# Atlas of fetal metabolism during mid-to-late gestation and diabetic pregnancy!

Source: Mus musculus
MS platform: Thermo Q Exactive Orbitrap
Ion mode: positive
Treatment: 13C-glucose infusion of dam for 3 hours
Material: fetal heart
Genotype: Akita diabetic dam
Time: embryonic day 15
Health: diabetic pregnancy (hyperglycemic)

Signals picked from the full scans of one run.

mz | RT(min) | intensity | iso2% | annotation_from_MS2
316.115 | 5.71 | 5.2e5 | - |
116.071 | 5.82 | 7.4e7 | - |
194.102 | 5.82 | 6.0e5 | - |
122.081 | 5.87 | 9.2e5 | - |
116.037 | 5.87 | 4.0e5 | - |
117.074 | 5.93 | 8.1e6 | 1 |
327.158 | 5.93 | 2.0e6 | 4 |
116.067 | 5.93 | 1.7e6 | - |
116.084 | 5.93 | 1.4e6 | 87 |
116.067 | 5.93 | 1.2e6 | - |
116.104 | 5.93 | 7.0e5 | - |
116.063 | 5.93 | 4.2e5 | - |
116.071 | 5.98 | 1.4e8 | 1 |
170.092 | 5.98 | 2.3e6 | - | C7H12N3O2+
231.134 | 5.98 | 2.1e6 | 2 | C10H19N2O4+
70.066 | 5.98 | 8.1e5 | - |
138.052 | 5.98 | 6.8e5 | - |
117.068 | 5.98 | 5.1e5 | - |
189.123 | 5.98 | 3.0e5 | - |
117.074 | 6.03 | 9.2e6 | 1 |
116.085 | 6.03 | 1.6e6 | - |
116.075 | 6.03 | 8.6e5 | 72 |
133.061 | 6.03 | 6.9e5 | - |
116.105 | 6.03 | 6.1e5 | - |
116.054 | 6.03 | 4.7e5 | - |
250.051 | 6.03 | 3.7e5 | - |
116.089 | 6.03 | 3.1e5 | - |
116.062 | 6.03 | 2.4e5 | - |
229.154 | 6.09 | 1.0e6 | - | C11H21N2O3+
122.066 | 6.09 | 4.6e5 | - |
116.077 | 6.09 | 3.1e5 | - |
122.096 | 6.09 | 2.7e5 | - |
146.081 | 6.14 | 8.1e5 | 4 |
79.022 | 6.14 | 5.3e5 | - |
162.089 | 6.14 | 4.3e5 | - |
122.076 | 6.14 | 3.1e5 | - |
122.077 | 6.14 | 2.7e5 | - |
122.081 | 6.19 | 5.7e7 | - |
333.168 | 6.19 | 4.9e6 | 4 |
104.071 | 6.19 | 2.9e6 | - | C4H10NO2+
182.081 | 6.19 | 2.6e6 | - | Tyrosine, C9H11NO3 [M+H]+
123.085 | 6.19 | 2.4e6 | - |
146.117 | 6.19 | 1.2e6 | - | C7H16NO2+
251.141 | 6.19 | 4.7e5 | - |
160.155 | 6.19 | 2.8e5 | - |
122.067 | 6.25 | 5.4e5 | - |
163.109 | 6.30 | 5.7e5 | 6 |
162.085 | 6.30 | 4.2e5 | - |
160.112 | 6.30 | 3.5e5 | - |
160.157 | 6.30 | 3.2e5 | - |
144.063 | 6.30 | 3.2e5 | - |
162.123 | 6.30 | 2.9e5 | - |
122.045 | 6.30 | 2.5e5 | - |
162.112 | 6.36 | 1.7e8 | 1 | C7H16NO3+
160.133 | 6.36 | 4.2e7 | 3 |
146.117 | 6.41 | 2.0e6 | - | C7H16NO2+
166.053 | 6.41 | 6.4e5 | - | Methionine sulfoxide, C5H11NO3S [M+H]+
162.125 | 6.41 | 3.8e5 | - |
162.101 | 6.41 | 3.0e5 | - |
197.089 | 6.41 | 2.4e5 | - |
175.108 | 6.46 | 1.8e6 | - |
162.058 | 6.46 | 5.5e5 | - |
79.022 | 6.46 | 5.2e5 | - |
203.053 | 6.57 | 5.6e5 | - |
118.086 | 6.62 | 9.3e5 | - |
269.039 | 6.62 | 3.1e5 | - |
199.037 | 6.62 | 2.5e5 | - |
247.058 | 6.68 | 9.1e5 | - |
262.128 | 6.68 | 3.5e5 | - |
205.068 | 6.78 | 1.7e6 | 2 |
180.087 | 6.78 | 9.1e5 | - | C6H14NO5+
228.108 | 6.83 | 3.1e6 | 2 |
210.097 | 6.83 | 1.2e6 | - |
183.086 | 6.83 | 1.1e6 | 2 | C6H14O6 [M+H]+
198.097 | 6.83 | 7.5e5 | - |
229.118 | 6.83 | 6.1e5 | 11 |
713.066 | 6.83 | 4.0e5 | - |
134.081 | 6.83 | 3.6e5 | - |
200.113 | 6.83 | 3.1e5 | - |
715.063 | 6.83 | 3.0e5 | - |
711.069 | 6.83 | 3.0e5 | - |
284.134 | 6.88 | 3.9e6 | 7 |
233.063 | 6.88 | 3.1e6 | 1 |
252.108 | 6.88 | 2.5e6 | 8 | C9H18NO7+
213.098 | 6.88 | 1.7e6 | 5 |
282.118 | 6.88 | 1.5e6 | - |
290.154 | 6.88 | 4.8e5 | - |
255.118 | 6.88 | 2.8e5 | 12 |
276.191 | 6.88 | 2.8e5 | - |
274.089 | 6.94 | 9.2e5 | 8 |
102.055 | 6.94 | 7.8e5 | - |
304.100 | 6.94 | 5.7e5 | 7 |
191.103 | 6.94 | 5.1e5 | - |
574.094 | 6.94 | 3.2e5 | - |
330.139 | 6.94 | 3.1e5 | - |
249.037 | 6.94 | 2.9e5 | - |
120.066 | 6.98 | 1.6e7 | 1 | C4H10NO3+
263.073 | 6.98 | 6.8e5 | - |
74.061 | 6.98 | 3.4e5 | - |
331.153 | 6.98 | 3.0e5 | - |
257.997 | 7.08 | 2.6e5 | - |
132.066 | 7.14 | 1.0e7 | - |
280.092 | 7.14 | 5.5e6 | - | C8H20NO6P [M+Na]+
336.087 | 7.14 | 1.4e6 | - |
362.083 | 7.14 | 8.1e5 | - |
118.086 | 7.14 | 7.8e5 | - |
296.066 | 7.14 | 7.6e5 | - |
79.022 | 7.14 | 5.5e5 | - |
469.198 | 7.14 | 4.6e5 | - |
124.999 | 7.14 | 4.4e5 | - |
537.195 | 7.14 | 3.7e5 | - |
258.169 | 7.14 | 2.4e5 | - |
258.110 | 7.19 | 2.0e8 | 1 | C8H21NO6P+
515.213 | 7.19 | 2.5e6 | - | C16H41N2O12P2+
259.108 | 7.19 | 7.4e5 | - |
132.071 | 7.19 | 5.8e5 | - |
284.106 | 7.19 | 5.6e5 | - |
262.103 | 7.19 | 5.6e5 | - |
343.153 | 7.19 | 2.9e5 | - |
258.099 | 7.24 | 1.2e6 | - |
93.065 | 7.24 | 1.0e6 | - |
147.076 | 7.24 | 7.0e5 | - | C5H10N2O3 [M+H]+
258.091 | 7.24 | 5.6e5 | - |
258.219 | 7.24 | 4.9e5 | - |
446.159 | 7.24 | 3.5e5 | - |
104.107 | 7.24 | 2.8e5 | - |
258.132 | 7.24 | 2.7e5 | - |
132.094 | 7.30 | 2.8e6 | - |
389.179 | 7.30 | 1.2e6 | - |
132.117 | 7.30 | 9.6e5 | - |
132.056 | 7.30 | 7.8e5 | - |
132.087 | 7.30 | 6.7e5 | - |
258.060 | 7.30 | 4.4e5 | - |
132.059 | 7.34 | 3.0e6 | - |
143.048 | 7.34 | 2.2e6 | - |
132.072 | 7.34 | 2.0e6 | - |
263.146 | 7.34 | 1.1e6 | - | C8H19N6O4+
132.085 | 7.34 | 4.9e5 | - |
132.090 | 7.34 | 4.9e5 | - |
132.099 | 7.34 | 4.8e5 | - |
132.077 | 7.40 | 3.2e8 | - | C4H10N3O2+
133.080 | 7.40 | 1.4e7 | 1 |
133.074 | 7.40 | 3.6e6 | - |
215.069 | 7.40 | 2.9e6 | 5 |
130.050 | 7.40 | 2.7e6 | - |
108.012 | 7.40 | 1.4e6 | - |
110.027 | 7.40 | 1.0e6 | - |
465.098 | 7.40 | 5.4e5 | 12 |
114.066 | 7.40 | 4.7e5 | - |
590.113 | 7.40 | 3.9e5 | - |
126.037 | 7.40 | 3.6e5 | - |
715.128 | 7.40 | 2.8e5 | 28 |
90.055 | 7.45 | 1.4e7 | 2 |
132.082 | 7.45 | 1.9e6 | - |
150.086 | 7.45 | 5.0e5 | - |
343.164 | 7.45 | 3.3e5 | - |
126.026 | 7.45 | 2.5e5 | - |
126.017 | 7.45 | 2.5e5 | - |
131.955 | 7.45 | 2.5e5 | - |
147.068 | 7.45 | 2.4e5 | - |
126.022 | 7.50 | 3.9e7 | 4 |
251.036 | 7.50 | 5.8e6 | 8 | C4H15N2O6S2+
143.048 | 7.50 | 3.1e6 | 5 |
132.060 | 7.50 | 2.3e6 | - |
108.012 | 7.50 | 1.4e6 | - |
376.051 | 7.50 | 8.5e5 | 12 |
230.096 | 7.50 | 7.3e5 | - | Ergothioneine, C9H15N3O2S [M+H]+
147.058 | 7.50 | 5.7e5 | - |
501.065 | 7.50 | 4.0e5 | 17 |
626.080 | 7.50 | 3.7e5 | - |
129.066 | 7.50 | 3.1e5 | - |
84.045 | 7.50 | 2.9e5 | - |
315.149 | 7.50 | 2.5e5 | - |
127.021 | 7.50 | 2.4e5 | - |
309.129 | 7.56 | 1.6e6 | 14 | C11H21N2O8+
235.041 | 7.56 | 7.1e5 | 13 |
272.079 | 7.56 | 5.8e5 | - |
147.094 | 7.56 | 4.9e5 | - |
126.006 | 7.56 | 4.4e5 | - |
148.004 | 7.56 | 3.2e5 | - |
126.027 | 7.56 | 2.8e5 | - |
147.028 | 7.56 | 2.7e5 | - |
110.027 | 7.61 | 4.6e6 | 5 |
147.056 | 7.61 | 9.0e5 | - |
147.029 | 7.61 | 5.0e5 | 27 |
147.071 | 7.61 | 4.8e5 | - |
485.071 | 7.61 | 2.8e5 | - |
610.085 | 7.61 | 2.4e5 | - |
147.076 | 7.66 | 8.8e7 | 5 |
130.050 | 7.66 | 1.0e7 | - |
348.070 | 7.66 | 1.8e6 | - |
150.086 | 7.66 | 8.3e5 | 24 |
148.073 | 7.66 | 6.9e5 | - |
293.145 | 7.66 | 3.3e5 | - |
278.124 | 7.66 | 2.6e5 | - |
126.037 | 7.66 | 2.4e5 | - |
664.116 | 7.71 | 2.7e6 | 7 |
332.561 | 7.71 | 9.3e5 | - |
147.096 | 7.71 | 8.5e5 | - |
147.070 | 7.71 | 5.8e5 | - |
190.118 | 7.71 | 4.5e5 | - |
147.123 | 7.71 | 4.1e5 | - |
147.081 | 7.71 | 3.9e5 | - |
358.164 | 7.71 | 3.4e5 | - |
133.061 | 7.77 | 2.3e6 | - |
133.080 | 7.77 | 4.4e5 | - |
147.125 | 7.77 | 2.5e5 | - |
446.186 | 7.82 | 3.4e6 | 4 | C16H32NO13+
413.089 | 7.82 | 2.7e5 | - |
156.077 | 7.87 | 5.3e6 | 1 | histidine, C6H9N3O2 [M+H]+
118.086 | 7.92 | 6.4e5 | - |
106.050 | 7.92 | 5.2e5 | - |
308.091 | 7.98 | 8.3e5 | 4 |
270.064 | 7.98 | 3.0e5 | - |
291.084 | 7.98 | 2.9e5 | - |
190.071 | 7.98 | 2.7e5 | - |
148.039 | 7.98 | 2.5e5 | - |
310.056 | 7.98 | 2.5e5 | - |
288.074 | 8.03 | 8.4e6 | 6 | C8H18NO8S+
216.063 | 8.03 | 1.6e6 | - |
294.094 | 8.03 | 1.1e6 | - |
435.127 | 8.08 | 1.1e6 | 18 |
106.050 | 8.08 | 6.9e5 | - |
399.129 | 8.08 | 5.1e5 | - |
148.041 | 8.08 | 4.7e5 | - |
76.040 | 8.08 | 4.2e5 | - |
184.046 | 8.13 | 1.8e6 | - |
184.064 | 8.13 | 1.5e6 | - |
184.066 | 8.13 | 1.3e6 | - |
471.140 | 8.13 | 1.2e6 | 6 |
184.005 | 8.13 | 7.8e5 | - |
184.139 | 8.13 | 6.2e5 | - |
131.053 | 8.13 | 4.5e5 | - |
102.055 | 8.13 | 4.2e5 | 7 |
168.044 | 8.13 | 3.8e5 | - |
359.148 | 8.13 | 3.7e5 | - |
148.067 | 8.13 | 3.5e5 | - |
148.082 | 8.13 | 3.4e5 | - |
148.054 | 8.13 | 3.3e5 | - |
184.087 | 8.13 | 3.2e5 | - |
184.059 | 8.13 | 2.9e5 | - |
148.012 | 8.13 | 2.7e5 | - |
184.073 | 8.18 | 2.0e8 | 1 | C5H15NO4P+
148.060 | 8.18 | 5.0e7 | 9 | glutamic acid, C5H9NO4 [M+H]+
367.139 | 8.18 | 1.3e7 | 2 | C10H29N2O8P2+
395.161 | 8.18 | 1.4e6 | 6 |
185.071 | 8.18 | 6.3e5 | - |
493.122 | 8.18 | 3.8e5 | - |
399.144 | 8.23 | 3.1e6 | 4 | S-adenosyl-L-methionine, C15H22N6O5S [M+H]+
184.065 | 8.23 | 1.6e6 | - |
79.022 | 8.23 | 5.8e5 | - |
427.106 | 8.23 | 5.7e5 | - |
176.103 | 8.29 | 2.6e6 | 2 |
262.050 | 8.29 | 2.6e6 | 2 |
184.044 | 8.29 | 1.2e6 | - |
206.055 | 8.29 | 1.0e6 | - |
184.098 | 8.29 | 9.8e5 | - |
159.076 | 8.29 | 4.3e5 | - |
353.108 | 8.29 | 3.5e5 | - |
118.061 | 8.29 | 2.9e5 | - |
176.055 | 8.34 | 3.3e6 | 1 |
158.045 | 8.34 | 4.3e5 | - |
162.076 | 8.39 | 1.7e6 | - |
134.045 | 8.44 | 8.2e6 | 7 |
118.086 | 8.50 | 5.7e5 | - | C5H12NO2+
245.113 | 8.50 | 5.6e5 | 4 |
489.114 | 8.50 | 5.2e5 | - |
173.021 | 8.55 | 5.3e5 | - |
310.113 | 8.55 | 4.6e5 | 10 |
276.119 | 8.60 | 4.6e5 | 7 | C10H18N3O6+
212.043 | 8.71 | 8.8e6 | 1 |
428.036 | 8.71 | 1.3e6 | 2 |
423.078 | 8.71 | 9.7e5 | - |
423.130 | 8.71 | 6.2e5 | - |
192.032 | 8.71 | 3.3e5 | 5 |
234.025 | 8.71 | 3.2e5 | - |
204.087 | 8.71 | 2.4e5 | - |
608.088 | 8.76 | 1.1e6 | 8 |
231.097 | 8.76 | 5.4e5 | - |
625.115 | 8.76 | 3.6e5 | 8 |
353.062 | 8.87 | 6.9e5 | - |
400.145 | 8.92 | 5.2e5 | 3 | C14H26NO12+
142.026 | 9.03 | 7.1e6 | 1 |
283.045 | 9.03 | 1.8e6 | 2 | C4H17N2O8P2+
424.064 | 9.03 | 7.8e5 | 3 |
353.114 | 9.03 | 5.5e5 | 4 |
234.077 | 9.03 | 4.0e5 | 4 |
276.155 | 9.03 | 3.8e5 | - |
305.027 | 9.03 | 3.8e5 | - |
104.107 | 9.08 | 2.0e6 | - |
164.008 | 9.08 | 5.3e5 | - |
203.053 | 9.14 | 5.2e5 | - |
105.111 | 9.25 | 3.7e5 | - |
198.097 | 9.25 | 2.8e5 | - |
104.107 | 9.30 | 6.6e6 | - |
447.067 | 9.36 | 3.4e5 | - |
310.113 | 9.47 | 8.3e5 | 16 |
261.037 | 9.47 | 3.6e5 | 6 |
273.037 | 9.47 | 3.5e5 | 10 | C7H14O9P+
337.171 | 9.53 | 4.9e5 | 6 |
584.089 | 9.64 | 4.5e5 | 13 | C15H28N3O17P2+
175.144 | 9.70 | 4.1e5 | - |
508.003 | 9.75 | 3.6e6 | 3 |
529.987 | 9.75 | 3.2e5 | 4 |
570.999 | 9.75 | 3.0e5 | 15 |
278.063 | 9.91 | 7.4e5 | 6 |
261.037 | 9.91 | 4.4e5 | 5 |
225.016 | 9.91 | 2.4e5 | 6 |
283.019 | 9.97 | 3.7e5 | 5 |
203.150 | 10.02 | 1.0e6 | - |
305.098 | 10.02 | 2.9e5 | - |
243.074 | 10.02 | 2.9e5 | - |
613.159 | 10.43 | 9.4e6 | 10 |
635.141 | 10.43 | 1.0e6 | 10 |
171.113 | 10.43 | 1.0e6 | - | C8H15N2O2+
104.071 | 10.43 | 6.7e5 | - |
79.022 | 10.43 | 5.3e5 | - |
307.083 | 10.48 | 1.7e6 | - |
612.127 | 10.48 | 2.4e5 | - |
711.126 | 10.59 | 3.1e5 | 15 |
189.160 | 10.64 | 1.1e6 | - | C9H21N2O2+
369.249 | 10.76 | 5.2e5 | 2 | C18H33N4O4+
502.002 | 10.76 | 2.4e5 | 5 |
357.249 | 10.87 | 2.2e6 | 2 |
179.129 | 10.87 | 8.7e5 | - |
215.016 | 10.93 | 4.4e5 | 11 |
191.139 | 10.93 | 2.7e5 | - |
116.071 | 11.05 | 4.4e5 | - |
133.097 | 11.10 | 1.7e6 | 2 |
79.022 | 11.34 | 4.8e5 | - |
161.128 | 11.40 | 1.1e6 | - | N-Methyllysine, C7H16N2O2 [M+H]+
246.181 | 11.93 | 7.5e5 | - | C11H24N3O3+
325.160 | 11.93 | 2.5e5 | - |
147.113 | 12.10 | 1.4e7 | - |
169.095 | 12.10 | 1.1e6 | - |
148.116 | 12.10 | 1.0e6 | - |
358.200 | 12.10 | 9.0e5 | 4 |
130.086 | 12.10 | 7.3e5 | - | C6H12NO2+
79.022 | 12.10 | 5.3e5 | - |
104.071 | 12.10 | 3.9e5 | - |
293.218 | 12.10 | 3.0e5 | - |
234.077 | 12.16 | 4.3e5 | 4 |
191.077 | 12.16 | 3.4e5 | - |
322.076 | 12.50 | 4.6e5 | - | C11H16NO10+
175.119 | 12.61 | 1.4e7 | - | Arginine, C6H14N4O2 [M+H]+
189.135 | 12.95 | 1.5e6 | - | Homoarginine, C7H16N4O2 [M+H]+
104.071 | 13.24 | 3.4e5 | - |
257.932 | 14.01 | 2.8e5 | - |
118.086 | 15.55 | 4.2e5 | - | C5H12NO2+
340.881 | 15.94 | 2.8e5 | - |
526.883 | 15.94 | 2.5e5 | 5 |
128.953 | 16.00 | 8.1e6 | 1 |
168.946 | 16.00 | 3.6e6 | 1 |
234.918 | 16.00 | 1.5e6 | 1 |
296.918 | 16.00 | 8.3e5 | 2 |
274.910 | 16.00 | 7.4e5 | 2 |
318.900 | 16.00 | 5.3e5 | 2 |
106.972 | 16.00 | 4.8e5 | - |
274.936 | 16.00 | 4.3e5 | - |
380.900 | 16.00 | 3.4e5 | - |
358.918 | 16.00 | 2.7e5 | - |
78.956 | 16.12 | 6.2e5 | - |
184.920 | 16.18 | 1.5e6 | 7 |
250.891 | 16.18 | 6.5e5 | 8 |
312.892 | 16.18 | 3.5e5 | 7 |
290.884 | 16.18 | 2.8e5 | - |
144.927 | 16.23 | 5.9e6 | 7 |
78.956 | 16.29 | 1.1e6 | - |
200.894 | 16.29 | 9.4e5 | 15 |
266.865 | 16.29 | 4.5e5 | 12 |
122.946 | 16.29 | 2.6e5 | - |
160.901 | 16.34 | 3.8e6 | 15 |
282.839 | 16.34 | 3.0e5 | - |
176.875 | 16.40 | 1.2e6 | 20 |
94.930 | 16.40 | 1.0e6 | - |
250.051 | 16.40 | 6.3e5 | 8 | C7H17KNO4S+
216.868 | 16.40 | 3.4e5 | - |
138.919 | 16.40 | 2.4e5 | - |
79.022 | 17.09 | 5.9e5 | - |
79.022 | 22.29 | 6.8e5 | - |
276.196 | 22.97 | 9.1e5 | 1 | C17H26NO2+
202.180 | 23.19 | 4.7e5 | - |
171.113 | 24.63 | 8.7e5 | - | C8H15N2O2+
171.113 | 25.35 | 1.1e6 | - | C8H15N2O2+
79.022 | 26.11 | 3.9e5 | - |
